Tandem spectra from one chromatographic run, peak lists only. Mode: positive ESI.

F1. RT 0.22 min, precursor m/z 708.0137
strong (>30%): 122.9244 206.8860 290.8472
medium (5-30%): 124.9219 208.8824 236.9043 274.8749 288.8777 291.9475 292.8459 320.8684
weak (<5%): 84.9113 112.8966 114.8934 374.8100

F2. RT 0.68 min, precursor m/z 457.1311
strong (>30%): 457.1318
medium (5-30%): 295.0804
weak (<5%): 99.0440 192.0011 201.0432 251.1001 253.1057 255.1287 257.0986 267.1226 269.1355 296.0774

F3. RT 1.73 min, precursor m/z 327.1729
strong (>30%): 279.9975 327.1716
medium (5-30%): 109.1001 123.0805 139.0065 146.0598 152.1077 172.0764 179.1074 183.0657 212.1078 232.0313 233.0376 234.0408 246.0426 247.0476 260.0242 261.0315 262.0320 265.0124 279.0234 280.9990 281.9934 295.0200 308.0276 309.0302 309.1533 325.1581

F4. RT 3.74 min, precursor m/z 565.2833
strong (>30%): 565.2827
medium (5-30%): 133.0641 183.0633 265.1019 267.1213 279.1208 281.1370 295.1172 309.1649 375.1238
weak (<5%): 165.0932 179.1016 201.1240 219.0968 233.0083 235.1334 247.0571 279.0944 291.1204 293.1408 295.1484 297.1249 305.1306 307.1174 309.1316 323.1434 379.1814 411.1151

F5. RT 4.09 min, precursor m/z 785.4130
strong (>30%): 785.4137
weak (<5%): 89.0597 177.1038 210.0804 245.0422 256.1149 343.0884 443.1941 555.1989

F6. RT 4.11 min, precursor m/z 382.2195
strong (>30%): 180.1023
medium (5-30%): 89.0604 99.0442 107.0495 123.0436 124.0770 181.1048 303.1685
weak (<5%): 111.0449 123.0807 130.0648 139.0751 158.0616 175.0852 185.0689 220.0424 237.1105 238.0555 380.0770

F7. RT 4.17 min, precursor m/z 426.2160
strong (>30%): 426.2125
medium (5-30%): 86.0979 123.0403 123.0798 147.0824 150.0945 157.1356 161.0646 179.0651 179.1031 191.0721 193.0791 209.0822 233.0702 237.1066 253.1366 267.1176 297.0835 299.0905 302.1615 303.1075 304.1123 305.1557 332.1715 349.1883 393.2079 423.2065 423.7138

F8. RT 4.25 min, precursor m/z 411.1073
strong (>30%): 309.0761
medium (5-30%): 151.0395 177.0547 253.0881 310.0791 323.0915 351.0854
weak (<5%): 190.0621 209.0783 217.0505 223.0960 281.0817 292.2018 311.0811 324.0954 350.0782 352.0894

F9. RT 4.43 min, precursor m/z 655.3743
strong (>30%): 89.0598 133.0856 341.1518 652.3418 652.8424
medium (5-30%): 121.0615 137.0577 155.0688 177.1134 195.0981 197.0790 209.0786 223.0954 261.1310 283.1171 295.1648 323.1445 327.1351 339.1353 385.1832 393.2039 415.1999 437.2358 478.1885 479.1973 481.2615 653.3042 653.3471

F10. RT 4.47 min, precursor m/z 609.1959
strong (>30%): 295.0973 323.0903 359.1597 471.1440
medium (5-30%): 123.0434 151.0383 187.1082 255.1207 280.0767 296.1009 323.1507 329.1537 337.1596 344.1484 353.1569 358.1538 360.1619 464.2205 465.2301 466.1436 466.2336 472.1505 482.2230 483.2358 513.1538 514.1592 555.1630 556.1678

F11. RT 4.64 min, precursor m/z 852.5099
strong (>30%): 852.5089
medium (5-30%): 430.3321
weak (<5%): 181.0430 181.0913 197.0779 209.0840 209.1167 285.1292 291.1253 327.1457 359.1662 403.1944 415.1924 431.3386 448.3422 449.3384 451.1906 459.2228 471.2145 475.2386 477.2275 490.2341 507.2077 541.2405 565.1218 591.3221 592.3300 629.2645

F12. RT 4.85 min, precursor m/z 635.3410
strong (>30%): 387.1908
medium (5-30%): 337.1182 339.1383 348.2079 388.1957 389.1957 462.2013 464.2167 465.2264 466.2329 510.2581 511.2664 589.3004
weak (<5%): 166.0855 181.0840 209.0801 267.1189 303.0869 331.0775 357.1446 358.1463 371.1566 421.2372 480.2107 509.1347 590.3017 603.2818 633.1261

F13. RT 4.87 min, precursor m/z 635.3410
strong (>30%): 387.1910
medium (5-30%): 388.1935 464.2157 465.2224 466.2294 510.2580 511.2645 589.3005
weak (<5%): 209.0771 339.1360 348.2051 357.1462 358.1512 421.2381 478.1969 512.2756 590.3027

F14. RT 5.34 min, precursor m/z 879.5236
strong (>30%): 355.2628 356.2665 373.2718
medium (5-30%): 123.0429 309.2576 337.2545 374.2751 391.2830 395.2549 631.3105 632.3164
weak (<5%): 123.0800 138.0667 197.0780 209.0772 211.0943 309.1253 310.2568 375.2864 387.1972 392.2864 396.2574 409.1727 413.1806 489.2301 633.3087 877.4429

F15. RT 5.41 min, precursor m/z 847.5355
strong (>30%): 357.2780
medium (5-30%): 339.2672 358.2814
weak (<5%): 195.1376 215.1795 311.2722 340.2711 355.2615 359.2849

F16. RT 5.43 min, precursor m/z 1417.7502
strong (>30%): 357.2778
medium (5-30%): 339.2677 358.2812 375.2894
weak (<5%): 359.2869 373.2726 376.2939

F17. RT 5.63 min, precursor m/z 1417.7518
strong (>30%): 357.2783
medium (5-30%): 358.2820 375.2883 376.2921 767.5800
weak (<5%): 339.2680 359.2853 749.5709 768.5822 847.5355 865.5432

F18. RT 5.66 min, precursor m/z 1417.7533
strong (>30%): 357.2782
medium (5-30%): 358.2803 375.2877 376.2916 767.5810 865.5443
weak (<5%): 339.2684 359.2865 749.5688 768.5826 847.5347

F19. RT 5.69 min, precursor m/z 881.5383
strong (>30%): 355.2625 357.2780 373.2726 374.2759
medium (5-30%): 339.2716 356.2663 358.2793 375.2827 391.2882
weak (<5%): 123.0803 337.2516

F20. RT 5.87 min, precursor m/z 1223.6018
strong (>30%): 631.2769 632.2814 1223.6023
medium (5-30%): 303.1710 508.2125 615.3126 633.2833 637.2952
weak (<5%): 313.1493 329.1186 347.1282 365.1353 617.2894

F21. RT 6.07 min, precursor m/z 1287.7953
strong (>30%): 357.2786 359.2933
medium (5-30%): 339.2688 358.2811 360.2972 375.2886 376.2913
weak (<5%): 341.2829

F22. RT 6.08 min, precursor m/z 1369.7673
strong (>30%): 359.2937
medium (5-30%): 323.2728 341.2836 360.2973 699.5699 717.5791
weak (<5%): 342.2864 361.3005 718.5818

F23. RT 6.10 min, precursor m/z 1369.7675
strong (>30%): 359.2939
medium (5-30%): 323.2733 341.2842 360.2972 699.5699 717.5785
weak (<5%): 342.2870 361.3001 718.5814

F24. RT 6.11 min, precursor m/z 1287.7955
strong (>30%): 357.2782
medium (5-30%): 339.2677 358.2815 359.2932 360.2970 375.2880
weak (<5%): 341.2827

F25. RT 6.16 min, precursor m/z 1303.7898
strong (>30%): 373.2731 391.2832
medium (5-30%): 309.2569 355.2631 357.2779 374.2759 375.2853 392.2869
weak (<5%): 337.2525 356.2661 393.2896

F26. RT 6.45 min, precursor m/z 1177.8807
strong (>30%): 357.2781
medium (5-30%): 339.2675 358.2813 375.2884 376.2917 785.5891 786.5924
weak (<5%): 359.2843 767.5790

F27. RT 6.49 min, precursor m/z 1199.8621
strong (>30%): 415.2808
medium (5-30%): 413.2649 416.2842 433.2918 807.5710 808.5729
weak (<5%): 417.2870

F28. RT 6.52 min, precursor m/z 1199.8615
strong (>30%): 415.2802
medium (5-30%): 416.2839 433.2907 807.5696 808.5732
weak (<5%): 413.2637 417.2859

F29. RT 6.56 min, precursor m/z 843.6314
strong (>30%): 397.3089 415.3192
medium (5-30%): 311.2592 357.2767 398.3117 416.3216 452.2763
weak (<5%): 358.2810 399.3156 413.3048 434.2621

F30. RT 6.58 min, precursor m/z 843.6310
strong (>30%): 397.3082 398.3117 415.3193
medium (5-30%): 311.2590 357.2777 358.2825 416.3211 452.2769
weak (<5%): 123.0408 299.2554 312.2605 379.2986 399.3172

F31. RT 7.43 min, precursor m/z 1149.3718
strong (>30%): 359.2937 399.2860
medium (5-30%): 357.2774 360.2986 400.2884 557.9078 755.5273 756.5284 773.5360
weak (<5%): 341.2814 557.4097 736.5522 737.0534 773.0801 774.5471

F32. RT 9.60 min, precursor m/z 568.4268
strong (>30%): 107.0859 109.1021 119.0865 123.0422 123.0813 133.1011 135.1177 137.0574 143.0859 145.1020 147.1168 157.1017 159.1156 169.1013 171.1160 173.1326 175.1484 181.0847 183.1172 185.1330 197.1321 209.0787 209.1339 211.1485 282.2772 323.1464 329.1553 338.2601

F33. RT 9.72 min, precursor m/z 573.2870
strong (>30%): 123.0412 123.0830 137.0570 181.0830 195.0982 197.0782 209.0780 237.1099 255.1206 267.1196 311.1452 313.1614 329.1562 334.2415 571.4655
medium (5-30%): 97.0645 111.0797 138.0638 139.0760 165.0896 177.0876 179.1048 183.0638 211.0937 253.1429 295.1518 515.4402 573.2897

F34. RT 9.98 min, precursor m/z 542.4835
strong (>30%): 81.0703 95.0852 105.0703 107.0858 109.1015 119.0859 121.1009 123.0414 123.0799 123.1173 133.1013 135.1174 137.0576 137.1332 139.0755 145.1008 147.1178 157.1004 159.1170 161.1320 173.1327 181.0841 195.0994 209.0790 213.1636 237.1080 255.1190 540.5358

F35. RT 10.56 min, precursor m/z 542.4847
strong (>30%): 81.0708 95.0856 107.0860 109.1013 119.0864 121.1017 123.0415 123.0806 123.1174 124.0871 133.1018 137.0584 137.0956 137.1333 145.1012 147.1174 159.1172 161.1326 173.1317 181.0833 185.1325 195.0979 209.0771 211.1490 223.0965 237.1110 255.1203 295.1517

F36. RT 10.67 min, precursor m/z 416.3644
strong (>30%): 151.0755
medium (5-30%): 123.0808 150.0676 152.0804 177.0920 191.1067 416.3645
weak (<5%): 122.0725 164.0835 192.1090

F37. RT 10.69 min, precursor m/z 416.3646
strong (>30%): 151.0757
medium (5-30%): 123.0800 150.0678 152.0806 177.0913 191.1065 416.3645
weak (<5%): 122.0730

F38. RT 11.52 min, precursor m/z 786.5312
strong (>30%): 124.0872 495.2680 551.3281 607.3878 663.4540
medium (5-30%): 125.0907 439.2032 496.2701 552.3334 608.3977 664.4562
weak (<5%): 122.0964 123.0419 123.0834 181.0856 195.1000 197.0797 237.1087 255.1176 295.1506 329.1541 369.1875 387.1997 403.1938 427.2334 443.2216 609.3953 665.4565

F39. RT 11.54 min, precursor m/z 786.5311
strong (>30%): 124.0872 551.3267 607.3903 663.4507
medium (5-30%): 122.0967 125.0899 439.2033 495.2654 496.2681 552.3311 608.3935 664.4534
weak (<5%): 427.2323 609.3998 665.4614

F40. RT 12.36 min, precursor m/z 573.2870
strong (>30%): 123.0426 137.0569 181.0839 197.0776 209.0781 237.1110 255.1209 313.1612 329.1570
medium (5-30%): 183.0646 193.0828 195.0998 211.0946 235.1287 239.1254 253.1410 267.1183 269.1365 283.1128 295.1512 311.1471 325.1620 330.1631 341.1588 571.2824 571.4347 571.4778 573.2903

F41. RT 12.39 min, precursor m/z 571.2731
strong (>30%): 123.0422 137.0575 181.0826 183.0623 195.0988 197.0791 209.0805 255.1208 267.1208 313.1608 329.1563
medium (5-30%): 121.0627 165.0529 177.0888 193.0841 211.0951 221.1131 223.0946 235.1284 237.1098 253.1042 253.1386 283.1127 295.1522 297.1303 311.1432 325.1651 569.2939

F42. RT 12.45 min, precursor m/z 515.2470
strong (>30%): 123.0420 137.0570 181.0833 197.0779 209.0772 237.1093 255.1200 267.1207
medium (5-30%): 165.0527 177.0899 179.0680 183.0640 193.0841 195.0989 221.1137 223.0930 235.1316 239.1265 251.1252 253.1042 269.1361 281.1335 283.1145 293.1347 295.1508 309.1656 313.1621 513.2644

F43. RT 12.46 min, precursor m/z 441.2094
strong (>30%): 123.0426 137.0583 179.0691 181.0837 183.0640 193.0831 195.0995 197.0792 209.0786 223.0948 237.1102 251.1251 255.1194
medium (5-30%): 121.0617 125.0211 163.0719 177.0895 179.1036 221.1142 235.1313 237.1470 253.1051 267.1201 283.1170 295.1514 311.1449 439.2273 441.2111

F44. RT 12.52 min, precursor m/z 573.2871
strong (>30%): 123.0420 137.0566 181.0831 183.0613 195.0992 197.0784 209.0784 237.1101 255.1202 267.1240 313.1627 329.1565
medium (5-30%): 139.0738 165.0516 177.0868 193.0846 211.0950 223.0952 235.1305 239.1246 253.1059 253.1434 269.1343 295.1521 311.1474 330.1604 571.4722 573.2875

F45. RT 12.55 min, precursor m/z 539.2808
strong (>30%): 123.0416 181.0833 193.0828 195.1004 209.0808 223.0937 235.1295 237.1096 251.1255 267.1205 293.1733 295.1177 295.1507 539.2795
medium (5-30%): 137.0556 179.0700 197.0785 207.0974 221.1145 249.1102 253.1039 255.1202 277.1393 279.1575 293.1375 311.1449 353.1943 537.2565

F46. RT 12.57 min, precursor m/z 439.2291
strong (>30%): 123.0418 137.0572 177.0879 179.0671 181.0838 193.0841 209.0807 223.0942 235.1293 237.1090 251.1266 267.1198 437.2096 439.2262
medium (5-30%): 121.0634 179.1033 183.0640 191.0676 195.0992 197.0790 221.1167 251.0899 253.1037 255.1204 277.1414 293.1340 309.1325 321.1670

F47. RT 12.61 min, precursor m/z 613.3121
strong (>30%): 123.0415 137.0569 181.0846 193.0835 195.0996 197.0778 209.0807 237.1105 255.1207 309.1304 313.1617 325.1627 329.1579 341.1559
medium (5-30%): 179.0687 183.0643 223.0938 251.1261 253.1057 253.1397 265.1058 267.1181 293.1372 295.1542 309.1671 311.1448 323.1462 613.3191

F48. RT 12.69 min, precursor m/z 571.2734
strong (>30%): 121.0627 123.0419 137.0573 181.0836 197.0790 209.0798 237.1107 255.1218 313.1617 329.1576
medium (5-30%): 179.0685 183.0614 193.0845 195.0972 211.0939 223.0937 235.1303 251.1268 253.1064 253.1421 267.1187 279.1217 309.1298 311.1458 325.1620 327.1427 569.2869 571.2783

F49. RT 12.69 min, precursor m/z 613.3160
strong (>30%): 123.0424 137.0579 179.0676 181.0838 183.0636 195.0988 197.0788 209.0787 237.1094 253.1053 255.1204 267.1194 295.1523 311.1454 313.1635 323.1461 325.1645 329.1566 341.1569 369.1896
medium (5-30%): 193.0830 221.1144 251.1257 253.1406 307.1509 309.1297 353.1580 367.1712

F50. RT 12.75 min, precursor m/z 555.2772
strong (>30%): 123.0418 137.0564 181.0838 195.1001 197.0796 209.0788 223.0951 237.1093 267.1239 295.1513 311.1457 555.2801
medium (5-30%): 163.0736 165.0533 179.1051 193.0835 235.1322 251.1255 255.1198 277.1386 293.1351 295.1126 307.1513 309.1302 309.1686 313.1613 325.1594 553.2747

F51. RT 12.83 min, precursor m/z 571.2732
strong (>30%): 123.0420 137.0579 181.0831 193.0831 195.0983 197.0782 209.0799 223.0949 237.1104 253.1036 255.1197 267.1198 295.1500 311.1443 313.1624 325.1582 329.1570 569.2950
medium (5-30%): 121.0630 177.0886 179.0682 183.0629 211.0942 235.1312 239.1263 251.0866 297.1305 309.1288

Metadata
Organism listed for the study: Homo sapiens
Acquired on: maXis
Study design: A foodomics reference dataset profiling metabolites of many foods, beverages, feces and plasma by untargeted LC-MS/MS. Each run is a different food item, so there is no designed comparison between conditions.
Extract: ethanol
Method: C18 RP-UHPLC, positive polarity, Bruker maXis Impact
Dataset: CIAO C18-LC-MS/MS Positive Polarity
Keywords: fecal, plasma, food
Accession: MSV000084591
